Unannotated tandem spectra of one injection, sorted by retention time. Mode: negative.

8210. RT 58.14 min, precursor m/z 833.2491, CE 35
strong (>30%): 789.251
weak (<5%): 656.612 771.077 788.016 814.614

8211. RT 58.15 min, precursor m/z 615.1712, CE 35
strong (>30%): 428.236 469.284 470.222 471.346 472.167
medium (5-30%): 307.133 308.224 350.259 425.125 426.228 427.163 451.336 452.166 510.203 513.323 514.198 554.153
weak (<5%): 325.171 326.056 349.272 367.252 368.215 390.276 521.729 543.778 564.692 572.160 598.320

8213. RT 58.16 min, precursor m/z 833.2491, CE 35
strong (>30%): 790.325
medium (5-30%): 789.562 815.525
weak (<5%): 419.141 566.169 610.723 645.612 652.259 657.589 669.396 728.156 756.403 787.662 802.326

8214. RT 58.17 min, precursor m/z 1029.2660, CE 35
strong (>30%): 985.165
weak (<5%): 291.304 325.123 659.188 703.223 722.243 821.035 943.187 969.378 1011.075

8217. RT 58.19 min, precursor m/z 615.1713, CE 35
strong (>30%): 428.194 470.202 471.356 472.137
medium (5-30%): 307.295 308.209 427.174 451.063 452.112 469.156 510.207 513.303 514.184 554.216 572.338
weak (<5%): 325.179 326.320 349.067 350.128 390.233 425.275 426.256 509.261 543.521 553.458 584.737 593.563 597.319

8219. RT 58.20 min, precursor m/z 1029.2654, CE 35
strong (>30%): 985.192
weak (<5%): 291.144 600.433 659.055 703.143 821.012 865.644 943.093 966.684

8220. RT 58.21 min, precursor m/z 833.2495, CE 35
strong (>30%): 790.220
medium (5-30%): 815.370
weak (<5%): 391.110 418.993 587.422 599.764 619.453 652.350 654.271 657.295 658.434 704.371 771.460 797.336 802.357 807.757 816.362

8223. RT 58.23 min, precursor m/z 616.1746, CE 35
strong (>30%): 470.223 471.121 472.153
medium (5-30%): 307.172 427.239 428.256 452.198 469.231 510.382 514.139 543.861 554.154 572.149
weak (<5%): 308.104 325.220 326.265 349.049 350.270 390.199 425.255 426.325 451.129 512.944 553.302 564.583 584.493 597.319 598.240

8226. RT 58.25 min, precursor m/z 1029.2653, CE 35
strong (>30%): 985.100
weak (<5%): 291.136 325.004 658.891 702.837 821.462 853.233 943.327 992.347 1011.058

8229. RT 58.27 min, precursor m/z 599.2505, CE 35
strong (>30%): 555.251
medium (5-30%): 509.365 527.392 581.216
weak (<5%): 537.276

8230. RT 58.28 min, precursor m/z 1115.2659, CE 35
strong (>30%): 1027.427 1028.178
medium (5-30%): 966.077 987.304 1029.941 1071.739 1072.395
weak (<5%): 353.393 367.339 660.286 741.342 760.297 807.190 900.636 984.318 986.140 991.214 994.179 1024.574 1055.395 1068.594 1086.601 1096.893 1098.587

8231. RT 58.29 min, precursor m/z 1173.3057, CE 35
strong (>30%): 1130.216
weak (<5%): 1086.529 1087.923

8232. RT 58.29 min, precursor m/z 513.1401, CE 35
strong (>30%): 162.994 349.203 350.222 470.238
medium (5-30%): 164.062 469.296 492.057 496.234
weak (<5%): 146.058 187.054 271.074 283.138 289.229 325.153 326.012 351.266 366.909 368.295 410.389 426.266 428.228 441.848 454.340 467.423 477.892 499.084 504.211

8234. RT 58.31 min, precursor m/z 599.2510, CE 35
strong (>30%): 555.288
medium (5-30%): 509.303 527.213 581.182
weak (<5%): 537.274

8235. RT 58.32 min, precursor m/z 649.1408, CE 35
strong (>30%): 605.180
medium (5-30%): 546.342 630.121
weak (<5%): 211.057 255.107 272.170 274.193 282.978 313.176 375.268 409.814 417.154 487.091 516.415 545.260 547.269 561.612 562.899 587.244 588.419 589.301 604.254 606.081 607.292 613.168 615.786 631.258

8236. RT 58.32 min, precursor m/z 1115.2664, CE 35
strong (>30%): 1028.223
medium (5-30%): 1027.488 1071.698 1072.339
weak (<5%): 369.163 480.992 772.084 776.459 888.441 927.579 965.450 966.073 982.321 986.264 1029.649 1054.367 1069.550 1074.111 1086.080 1098.045

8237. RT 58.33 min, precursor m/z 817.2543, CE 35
strong (>30%): 284.047 299.186 603.098 617.183 772.816 799.309
medium (5-30%): 269.151 322.917 489.435 545.136 563.208 574.818 587.232 619.107 629.459 635.135 637.463 640.432 641.421 654.788 655.467 744.985 757.427 770.652 773.498 775.473 794.702 798.600

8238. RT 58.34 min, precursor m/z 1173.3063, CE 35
strong (>30%): 1130.183
weak (<5%): 966.053 985.987 1088.144 1111.823 1156.299

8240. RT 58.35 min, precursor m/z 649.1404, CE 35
strong (>30%): 605.217
medium (5-30%): 546.270 604.585
weak (<5%): 547.242 565.604 589.384 606.184 607.331 612.457 617.345 627.331 628.313 630.399 631.461

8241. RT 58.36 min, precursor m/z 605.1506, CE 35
strong (>30%): 269.094 473.162 545.170 563.136
medium (5-30%): 443.241
weak (<5%): 268.183 311.149 455.078

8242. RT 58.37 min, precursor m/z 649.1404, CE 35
strong (>30%): 606.153
medium (5-30%): 488.278 564.248 587.606 590.164 603.966 605.099 607.411 631.307
weak (<5%): 211.128 295.327 314.261 315.352 344.315 397.286 451.265 470.470 485.282 487.415 490.111 541.546 547.468 560.123 561.887 572.419 617.387 627.864 632.248

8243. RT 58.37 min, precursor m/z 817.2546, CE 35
strong (>30%): 284.118 299.111 545.115 563.244 603.250 617.150 635.406 773.402
medium (5-30%): 269.166 313.205 341.381 473.005 514.165 575.083 587.316 619.274 621.260 641.150 654.928 667.166 714.373 750.391 754.458 775.368 780.817 785.136 794.910 799.082

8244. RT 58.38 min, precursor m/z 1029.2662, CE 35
strong (>30%): 986.035
weak (<5%): 291.122 703.805 790.431 822.134 825.496 944.432 967.612 1012.236

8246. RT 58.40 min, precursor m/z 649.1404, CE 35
strong (>30%): 605.184
weak (<5%): 211.051 487.357 546.263 587.373 588.283 589.149 603.722 606.179 630.125 631.356

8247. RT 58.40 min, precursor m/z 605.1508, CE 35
strong (>30%): 269.072 473.171 545.182 563.183
medium (5-30%): 443.182
weak (<5%): 311.083 455.198

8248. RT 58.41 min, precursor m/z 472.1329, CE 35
strong (>30%): 163.052 164.103 307.157 308.164 325.156 326.222 428.260
medium (5-30%): 145.098 427.220
weak (<5%): 146.056 268.142 269.093 289.110 290.284 440.213 454.156

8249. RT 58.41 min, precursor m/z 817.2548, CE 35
strong (>30%): 284.165 299.089 545.293 603.182 617.252 635.161 773.282 775.115
medium (5-30%): 269.215 493.030 563.195 577.128 607.353 619.168 621.143 640.361 641.358 645.470 663.776 699.338 754.913 770.457 771.710 785.320 787.155 789.331 798.453 799.437

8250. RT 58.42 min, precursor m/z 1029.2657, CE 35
strong (>30%): 986.140
weak (<5%): 291.207 368.121 660.166 821.251 822.238 865.489 944.173 998.590 1011.762

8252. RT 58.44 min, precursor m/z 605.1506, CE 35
strong (>30%): 269.023 473.218 563.201
medium (5-30%): 443.122 545.163
weak (<5%): 311.171 455.189

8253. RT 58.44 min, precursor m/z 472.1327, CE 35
strong (>30%): 163.004 164.114 307.079 308.182 325.097 326.218 428.233
medium (5-30%): 427.272
weak (<5%): 145.082 146.089 215.112 269.192 289.132 290.321 454.139

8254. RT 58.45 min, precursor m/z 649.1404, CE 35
strong (>30%): 606.162
medium (5-30%): 270.027 589.280 614.171 627.904 631.543 632.409
weak (<5%): 211.243 212.181 269.179 314.184 319.354 344.111 417.946 440.184 443.301 481.183 513.952 518.738 521.996 548.372 560.039 562.292 581.526 600.169 604.969 612.155 620.097

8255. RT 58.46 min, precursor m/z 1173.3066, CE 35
strong (>30%): 1129.222
weak (<5%): 469.090 985.242 1086.451 1087.315

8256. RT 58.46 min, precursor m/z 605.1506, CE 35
strong (>30%): 269.090 270.073 474.147 546.251 564.189
medium (5-30%): 312.146 444.249 473.161 545.145 563.477
weak (<5%): 311.038 443.146 455.378 456.242 562.543

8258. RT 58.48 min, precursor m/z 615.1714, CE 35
strong (>30%): 469.202 471.115
medium (5-30%): 307.161 325.259 349.218 427.240 451.158 509.240 513.117 553.289 571.108
weak (<5%): 229.041 289.217 367.227 389.249 425.244 543.122 597.175

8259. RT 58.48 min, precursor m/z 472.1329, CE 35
strong (>30%): 162.974 163.996 307.096 308.075 325.167 326.100 428.210
medium (5-30%): 145.038 427.325
weak (<5%): 146.041 290.086

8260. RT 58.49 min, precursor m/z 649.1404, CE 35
strong (>30%): 606.248
medium (5-30%): 357.169 387.204 417.186 452.896 518.921 587.346 604.605 605.367 618.613 628.091 630.956 632.140
weak (<5%): 314.170 315.156 353.350 418.223 480.655 487.300 505.330 506.409 513.254 537.282 542.647 545.408 554.464 607.368 617.427

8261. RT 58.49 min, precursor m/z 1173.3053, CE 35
strong (>30%): 1129.131
weak (<5%): 469.203 1087.245

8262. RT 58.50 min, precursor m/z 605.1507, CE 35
strong (>30%): 269.079 270.069 474.251 546.230 564.205
medium (5-30%): 444.075 473.191 545.087 563.218
weak (<5%): 311.100 312.133 443.189 455.063 456.355 588.285

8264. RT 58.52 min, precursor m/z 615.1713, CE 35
strong (>30%): 427.170 469.203 471.171
medium (5-30%): 307.212 325.243 349.242 425.271 451.237 509.311 513.193 553.193 571.115
weak (<5%): 229.035 305.176 367.256 389.184 407.416 453.323 542.230 543.349 555.193 596.289 597.279

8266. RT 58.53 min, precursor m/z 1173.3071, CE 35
strong (>30%): 1129.131
weak (<5%): 469.143 761.206 964.891 1111.108 1155.126

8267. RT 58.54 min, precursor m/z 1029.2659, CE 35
strong (>30%): 986.237
medium (5-30%): 985.543
weak (<5%): 691.255 967.512 1011.727 1012.471

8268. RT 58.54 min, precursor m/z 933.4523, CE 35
strong (>30%): 757.275 846.378
medium (5-30%): 316.232 334.187 552.118 570.186 596.292 657.228 683.310 701.224 727.362 799.312 802.343 828.530 872.353 889.370 915.379
weak (<5%): 300.146 359.381 360.300 389.134 390.225 458.413 614.289 739.364 771.327 809.391 814.501

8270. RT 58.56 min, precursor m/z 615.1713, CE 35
strong (>30%): 427.180 469.204 471.141
medium (5-30%): 307.201 325.202 349.239 425.226 451.254 509.274 513.179 553.207 571.229
weak (<5%): 229.177 305.092 367.228 389.323 407.320 453.224 542.353 543.234 555.237 597.197

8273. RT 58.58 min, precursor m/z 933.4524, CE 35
strong (>30%): 334.274 757.241 846.323 889.312
medium (5-30%): 316.116 570.178 701.343 727.263 739.281 771.391 799.211 809.399 828.414 872.386 915.393
weak (<5%): 389.328 397.207 415.075 551.761 552.416 596.195 657.391 683.310 713.248 795.308 802.361 807.460 847.166

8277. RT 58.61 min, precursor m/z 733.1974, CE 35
strong (>30%): 688.716 689.377
medium (5-30%): 545.093 563.219 587.305 599.018
weak (<5%): 515.475 551.267 560.312 569.431 586.669 601.582 624.216 635.144 643.132 647.240 662.789 670.838 672.231 673.654 678.041 686.107 687.637 690.608 701.235 710.871 714.287 715.328

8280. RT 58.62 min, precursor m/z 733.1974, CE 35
strong (>30%): 330.285 690.257 712.375
medium (5-30%): 211.137 309.238 353.207 368.347 403.257 429.289 502.510 513.459 526.761 545.440 546.411 563.272 564.168 571.517 588.333 600.440 614.402 643.410 648.332 653.990 673.273 687.669 688.916 715.588 716.304

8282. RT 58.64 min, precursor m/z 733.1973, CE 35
strong (>30%): 689.140
medium (5-30%): 545.170 563.164 687.307
weak (<5%): 481.299 557.276 564.430 570.348 571.392 583.679 587.169 588.182 589.725 591.038 593.173 604.856 605.570 632.352 636.459 647.005 654.379 661.190 670.417 672.008 684.134 702.185 714.447 715.215

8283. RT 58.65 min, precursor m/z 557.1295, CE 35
strong (>30%): 513.123
medium (5-30%): 535.073
weak (<5%): 349.109 469.324 471.224

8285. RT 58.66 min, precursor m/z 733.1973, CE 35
strong (>30%): 403.030 424.039 558.729 564.250 569.570 580.268 593.470 672.345 690.037
medium (5-30%): 268.975 312.085 330.282 415.758 423.314 530.635 545.473 557.370 589.111 631.133 641.155 643.443 647.347 656.178 706.316 711.964 713.080 715.539 717.200

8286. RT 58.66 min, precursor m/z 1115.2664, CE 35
strong (>30%): 1027.098
medium (5-30%): 1070.924
weak (<5%): 863.226 985.193 1028.848 1052.976

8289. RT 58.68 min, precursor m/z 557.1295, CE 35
strong (>30%): 513.175
medium (5-30%): 535.079
weak (<5%): 349.113 471.236

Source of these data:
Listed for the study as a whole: Petroselinum crispum, blank sample
Instrument: LTQ-FT (Thermo Fisher Scientific)
Sample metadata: treatment: greenhouse grown; tissue: shoot; organism: Petroselinum crispum; cultivar: Paramount
Title: LC-MS analysis of parsley
Accession: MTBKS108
